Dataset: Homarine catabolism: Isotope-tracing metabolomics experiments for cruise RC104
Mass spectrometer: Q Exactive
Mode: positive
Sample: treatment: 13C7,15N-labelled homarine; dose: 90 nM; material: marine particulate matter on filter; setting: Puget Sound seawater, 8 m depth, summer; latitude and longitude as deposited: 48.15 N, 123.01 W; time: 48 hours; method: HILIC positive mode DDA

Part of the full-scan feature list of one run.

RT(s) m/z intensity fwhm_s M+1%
881 95.0495 6.0e4 37 -
881 420.9006 4.5e4 56 -
881 494.8680 4.4e4 43 35
881 215.0888 2.7e4 14 -
881 111.5410 1.4e4 36 -
881 297.0563 1.4e4 38 -
881 278.0633 1.0e4 16 -
882 223.0052 5.1e4 39 -
882 263.9938 1.9e4 32 -
882 585.8742 1.8e4 47 -
882 69.0453 1.7e4 47 -
882 179.9809 1.5e4 36 -
882 90.0554 1.0e4 10 -
882 95.0859 8.3e3 29 -
884 219.9777 2.2e4 33 -
884 99.5314 2.1e4 42 -
884 398.9098 9.4e3 23 -
884 247.0200 9.1e3 15 -
884 181.1625 8.2e3 9 -
884 170.0268 7.8e3 9 -
886 277.1987 3.5e4 348 -
886 180.0727 1.2e4 14 -
886 486.8577 9.3e3 24 -
886 134.1174 8.9e3 65 -
886 266.9764 8.6e3 28 -
886 198.1276 8.5e3 9 -
887 161.9702 3.7e4 36 -
887 513.8916 9.7e3 42 -
887 230.0843 8.0e3 16 -
888 183.0281 1.2e4 11 -
888 234.1332 7.6e3 12 -
890 83.5363 1.1e4 18 -
890 91.5427 9.2e3 15 -
890 186.0162 7.9e3 67 -
891 95.0495 5.0e4 18 -
891 193.1334 1.0e4 16 -
891 117.0660 8.0e3 29 -
893 199.1690 1.1e4 10 -
894 181.1625 8.0e3 43 -
895 182.0331 2.8e4 12 -
895 172.1159 1.2e4 157 -
895 198.1276 8.6e3 86 -
895 74.0327 7.9e3 7 -
897 88.1125 8.0e3 7 -
897 186.1850 7.8e3 22 -
898 284.1964 3.0e4 250 -
898 202.0853 1.6e4 8 -
898 220.1329 1.6e4 89 -
898 313.1428 1.4e4 17 -
898 99.0556 9.2e3 46 -
898 324.2165 8.0e3 28 -
900 383.3990 2.7e4 387 -
900 195.0249 1.9e4 56 -
900 84.0579 1.9e4 55 -
900 105.0742 8.8e3 59 -
901 270.1478 3.3e4 11 -
901 396.9132 3.0e4 56 -
901 189.0901 2.8e4 11 -
901 257.1525 1.9e4 12 -
901 142.9384 1.9e4 98 -
901 520.3543 1.3e4 8 -
901 352.2588 1.1e4 15 -
901 178.1224 1.0e4 57 -
902 396.3941 1.2e4 80 -
902 392.2869 9.5e3 195 -
904 386.9311 1.5e4 16 -
904 442.8828 1.3e4 33 -
904 106.0528 1.2e4 57 -
904 101.0348 9.6e3 82 -
904 516.8500 8.1e3 12 -
904 141.0219 7.7e3 25 -
905 281.9195 1.7e4 29 -
905 338.9235 1.5e4 19 -
905 315.9582 9.2e3 67 -
905 461.9270 8.1e3 18 -
905 123.3941 8.1e3 8 -
906 379.9374 1.7e4 80 -
906 385.9345 9.5e3 59 -
908 322.9459 2.7e4 98 -
908 400.9112 1.8e4 81 -
908 327.9930 9.5e3 96 -
908 142.0263 7.6e3 14 -
909 406.9157 1.1e4 64 -
911 115.0600 1.2e4 14 -
911 304.9770 9.7e3 57 -
912 384.9337 3.5e4 95 -
912 304.9953 9.1e3 54 -
913 219.9774 2.0e4 11 -
913 168.0500 1.0e4 13 -
913 484.8810 7.8e3 63 -
915 363.9598 1.4e4 84 -
915 179.0537 1.3e4 40 -
915 167.0613 9.2e3 187 -
915 183.0782 8.9e3 68 -
915 154.0048 7.9e3 63 -
915 117.1136 7.7e3 60 -
916 226.9764 1.3e4 65 -
916 141.0062 9.3e3 17 -
916 360.8928 8.0e3 43 -
916 95.0859 7.7e3 28 -
918 95.0495 4.7e4 6 -
918 204.9947 3.0e4 10 -
918 142.0479 1.1e4 35 -
918 303.9014 9.7e3 39 -
919 258.9543 2.6e4 101 -
919 256.1232 1.5e4 47 -
919 83.0380 1.0e4 35 -
919 297.8970 9.4e3 60 -
919 160.0226 8.7e3 106 -
919 113.0711 8.7e3 53 -
919 229.1988 8.3e3 64 -
920 285.0039 1.1e4 86 -
920 290.2685 8.3e3 53 -
922 384.4023 7.9e3 57 -
922 167.0430 7.6e3 75 -
923 143.0300 2.5e4 72 -
923 344.9153 1.1e4 53 -
923 115.0599 1.0e4 10 -
923 123.0152 8.9e3 49 -
923 161.9704 8.8e3 13 -
923 75.0940 8.2e3 29 -
924 284.0032 4.0e4 96 -
924 468.9035 1.1e4 42 -
924 224.0364 8.3e3 43 -
926 348.9668 4.2e4 96 -
926 240.9563 2.8e4 99 -
926 204.9947 2.4e4 13 -
927 95.0495 5.2e4 13 -
927 299.9807 4.2e4 113 -
929 158.9860 9.9e3 74 -
929 138.0548 8.9e3 128 -
929 186.0358 8.4e3 89 -
930 350.9641 1.6e4 89 -
932 142.0478 1.2e4 37 -
932 180.0727 1.1e4 15 -
933 242.9768 1.8e4 96 -
934 164.1279 7.9e3 25 -
936 286.0006 1.4e4 97 -
936 141.0062 1.1e4 13 -
936 88.0890 7.5e3 17 -
937 129.1022 8.6e3 61 -
939 260.9874 1.1e4 64 -
940 225.9795 1.3e4 70 -
940 284.9666 1.1e4 38 -
940 343.9705 1.1e4 122 -
940 166.0733 8.2e3 35 -
941 364.9444 1.6e4 103 -
943 103.0869 4.7e4 78 -
943 203.1501 2.1e4 22 -
943 204.9947 2.0e4 18 -
943 141.0056 8.3e3 14 -
944 298.9468 2.3e4 93 -
944 261.9967 8.7e3 33 -
944 162.9843 8.0e3 82 -
946 473.9630 1.0e4 54 -
946 320.1089 8.3e3 56 -
947 223.9448 2.4e4 96 -
950 111.5410 8.5e3 46 -
951 257.9202 1.7e4 127 -
951 109.1014 1.0e4 10 -
951 141.0062 9.5e3 21 -
951 226.1799 7.9e3 117 -
953 141.0219 8.0e3 47 -
955 346.9493 8.4e3 15 -
957 95.0495 5.4e4 22 -
957 156.9824 1.7e4 49 -
957 123.0655 8.2e3 157 -
957 168.0501 7.9e3 190 -
958 241.9427 1.3e4 86 -
958 123.3942 9.8e3 35 -
958 122.6881 9.4e3 8 -
958 358.2006 8.9e3 78 -
958 96.0447 7.8e3 68 -
959 88.0888 7.9e3 27 -
961 184.0371 1.1e4 133 -
962 239.9222 9.2e3 96 -
964 283.9699 1.2e4 71 -
965 166.0719 3.1e4 10 -
965 158.1538 8.1e3 93 -
965 341.9937 7.7e3 85 -
966 95.0495 5.9e4 7 -
966 274.9318 1.0e4 18 -
968 412.0874 1.0e4 11 -
968 298.1253 8.7e3 50 -
969 140.9970 5.2e4 148 -
970 141.0059 9.8e3 12 -
970 88.0882 8.7e3 28 -
970 89.0601 7.9e3 110 -
972 349.9676 1.2e4 99 -
972 112.0997 9.1e3 197 -
974 282.9692 3.3e4 118 -
976 357.9711 1.4e4 77 -
977 123.0552 8.0e3 14 -
979 74.5311 7.8e3 10 -
980 123.3942 9.1e3 31 -
982 199.1691 9.4e3 14 -
983 122.6879 1.0e4 33 -
983 141.0062 8.6e3 24 -
984 219.0472 9.0e3 127 -
984 319.1142 8.2e3 42 -
987 142.0479 1.4e4 74 -
987 340.9596 9.0e3 27 -
987 178.0823 7.8e3 32 -
989 95.0495 6.1e4 18 -
989 185.0258 8.8e3 81 -
991 126.0348 8.9e3 63 -
991 285.0040 8.8e3 22 -
993 142.1225 7.6e3 145 -
995 83.0176 8.7e3 21 -
997 88.0886 8.1e3 25 -
998 281.9351 1.2e4 105 -
998 196.0930 8.5e3 21 -
998 186.0358 7.7e3 84 -
998 142.0032 7.6e3 24 -
1000 218.9839 1.1e4 209 -
1001 116.0707 5.7e4 30 -
1001 189.1596 2.2e4 32 -
1003 115.0867 1.5e4 25 -
1003 290.2684 9.1e3 78 -
1003 224.0364 8.4e3 31 -
1004 135.0474 6.6e4 6 -
1004 141.0061 8.6e3 6 -
1005 95.0495 6.3e4 9 -
1005 159.1127 1.7e4 30 -
1005 319.1146 9.8e3 39 -
1007 114.9555 1.1e4 45 -
1007 117.1136 9.9e3 91 -
1007 142.0861 9.2e3 27 -
1010 105.0742 8.7e3 210 -
1011 158.9860 8.8e3 46 -
1011 180.0727 8.5e3 24 -
1011 142.0032 7.7e3 19 -
1012 83.5363 1.0e4 130 -
1012 330.9748 8.4e3 42 -
1012 254.9985 7.6e3 17 -
1014 194.0844 5.0e4 27 -
1014 115.0948 9.5e3 127 -
1015 123.0153 7.6e3 36 -
1019 111.5410 8.8e3 8 -
1021 212.9857 3.6e4 490 -
1022 112.0507 1.0e4 12 -
1025 99.9709 9.4e3 24 -
1026 95.0495 6.7e4 24 -
1026 242.0194 8.3e3 46 -
1026 188.9232 7.6e3 14 -
1028 75.0940 8.2e3 78 -
1029 274.2736 1.3e4 75 -
1030 83.0380 8.7e3 28 -
1032 161.9987 7.9e3 56 -
1033 203.0064 2.3e4 228 -
1035 289.9580 8.0e3 11 -
1039 88.0887 8.1e3 34 -
1039 254.9985 8.0e3 6 -
1042 105.0426 2.4e4 43 -
1043 123.3942 1.0e4 122 -
1043 96.0448 8.5e3 113 -
1043 180.0727 8.0e3 17 -
1045 198.1276 7.6e3 63 -
1046 178.1225 8.3e3 49 -
1048 165.0638 4.1e4 112 -
1048 226.9765 8.1e3 17 -
1049 141.0220 7.6e3 75 -
1052 222.9523 8.9e3 42 -
1053 198.0090 3.6e4 127 -
1053 222.0239 1.2e4 123 -
1053 517.8908 8.7e3 86 -
1054 194.0844 5.3e4 88 -
1056 116.1265 2.8e4 456 -
1057 161.1282 7.8e3 24 -
1057 109.1014 7.7e3 8 -
1059 384.4023 8.1e3 136 -
1059 167.0430 7.9e3 48 -
1059 203.9978 7.8e3 33 -
1060 438.9972 8.3e3 42 -
1062 254.9986 7.7e3 18 -
1064 95.0859 9.6e3 119 -
1064 362.9270 9.2e3 81 -
1069 142.0479 1.3e4 21 -
1069 501.9129 9.6e3 59 -
1069 224.9872 7.9e3 51 -
1070 88.0888 9.0e3 28 -
1072 156.9825 2.1e4 84 -
1072 75.0940 8.8e3 31 -
1073 358.2006 1.1e4 226 -
1073 397.9706 7.6e3 38 -
1076 166.0732 8.1e3 46 -
1077 256.9754 1.1e4 88 -
1080 88.0882 1.0e4 36 -
1081 74.0929 9.2e3 42 -
1081 72.0775 9.0e3 42 -
1081 83.0561 8.5e3 40 -
1081 153.0901 7.7e3 15 -
1083 256.2631 9.1e3 206 -
1083 142.0038 8.0e3 10 -
1083 112.0872 8.0e3 32 -
1084 125.0469 9.7e3 38 -
1084 281.9352 8.4e3 25 -
1084 100.0509 7.6e3 40 -
1087 225.0204 6.4e4 211 -
1087 99.9709 8.6e3 67 -
1090 234.1850 8.3e3 138 -
1090 183.0348 8.2e3 7 -
1091 144.1018 7.7e3 41 -
1094 223.0500 1.3e4 97 -
1094 186.1851 1.1e4 14 -
1095 334.0892 2.8e4 49 -
1095 272.1424 2.3e4 54 -
1095 375.1157 9.3e3 192 -
1095 242.9954 8.8e3 17 -
1097 123.0490 3.1e4 42 -
1097 159.0303 1.7e4 98 -
1097 180.0728 1.3e4 42 -
1097 390.9391 1.3e4 18 -
1097 74.1010 1.2e4 46 -
1097 72.0853 9.8e3 50 -
1097 115.0948 8.0e3 21 -
1097 147.0076 7.6e3 17 -
1098 214.1092 1.6e4 29 -
1098 123.0552 1.2e4 116 -
1098 83.5364 1.0e4 78 -
1098 230.0843 8.7e3 49 -
1098 406.9168 8.6e3 36 -
1098 181.1626 7.8e3 24 -
1098 229.0720 7.8e3 41 -
1100 132.1019 5.8e4 5 -
1100 252.1439 3.2e4 7 -
1100 117.1136 2.2e4 7 -
1100 158.9860 1.2e4 35 -
1100 246.0209 1.0e4 8 -
1100 126.0349 9.3e3 151 -
1100 117.0661 8.3e3 29 -
1100 193.1335 7.6e3 19 -
1101 187.1262 1.0e4 66 -
1101 106.0378 8.1e3 41 -
1102 225.9839 8.2e3 95 -
1104 123.0316 2.8e4 44 -
1104 214.0693 1.6e4 35 -
1104 164.0533 1.3e4 40 -
1104 139.0074 1.0e4 31 -
1104 141.0220 9.7e3 32 -
1104 159.0614 8.6e3 90 -
1105 84.0118 3.8e4 229 -
1105 142.0479 1.3e4 45 -
1105 139.0281 1.2e4 52 -
1105 142.0034 9.2e3 134 -
1107 198.0090 3.9e4 19 -
1107 89.0602 1.0e4 66 -
1107 345.9154 8.8e3 132 -
1107 179.0636 8.4e3 39 -
1107 87.0558 8.0e3 25 -
1107 497.9179 7.8e3 69 -
1108 194.0844 5.0e4 34 -
1108 156.9825 2.0e4 27 -
1108 167.0613 9.0e3 67 -
1108 221.9865 8.0e3 14 -
1108 121.9732 7.7e3 18 -
1109 73.0784 8.0e3 49 -
1111 117.1024 8.6e3 182 -
1111 83.0657 8.0e3 42 -
1112 398.9671 1.0e4 29 -
1112 384.4025 7.9e3 28 -
1112 88.0887 7.8e3 43 -
1113 195.9742 6.1e4 185 -
1115 173.1284 1.2e4 32 -
1115 242.0194 8.1e3 60 -
1116 115.0602 1.0e4 27 -
1116 90.0554 9.0e3 11 -
1116 158.1539 8.7e3 103 -
1117 99.0920 1.3e4 38 -
1117 289.9580 7.6e3 6 -
1119 130.0863 5.9e4 49 -
1119 128.0707 2.2e4 45 -
1120 156.9825 2.1e4 14 -
1126 135.0474 6.1e4 6 -
1126 223.9448 9.2e3 33 -
1126 129.1023 7.9e3 46 -
1127 154.0442 4.3e4 735 -
1127 179.0102 8.2e3 25 -
1127 115.0948 7.6e3 77 -
1129 197.9717 1.2e4 132 -
1129 286.9852 8.2e3 37 -
1129 251.1350 7.9e3 17 -
1130 118.1227 9.6e3 34 -
1130 406.9166 8.5e3 17 -
1130 397.9705 8.5e3 48 -
1132 156.9824 1.8e4 10 -
1132 114.1045 1.1e4 156 -
1132 73.0777 8.3e3 42 -
1133 184.0746 9.3e3 11 -
1134 438.9972 9.2e3 63 -
1134 229.0720 7.8e3 14 -
1134 221.9866 7.6e3 16 -
1136 180.9974 7.9e3 18 -
1137 392.2869 8.6e3 31 -
1140 101.0280 8.5e3 11 -
1142 453.9736 1.1e4 107 -
1143 194.0844 4.8e4 15 -
1143 135.0474 3.4e4 10 -
1143 129.0658 1.2e4 9 -
1149 436.3416 7.9e3 27 -
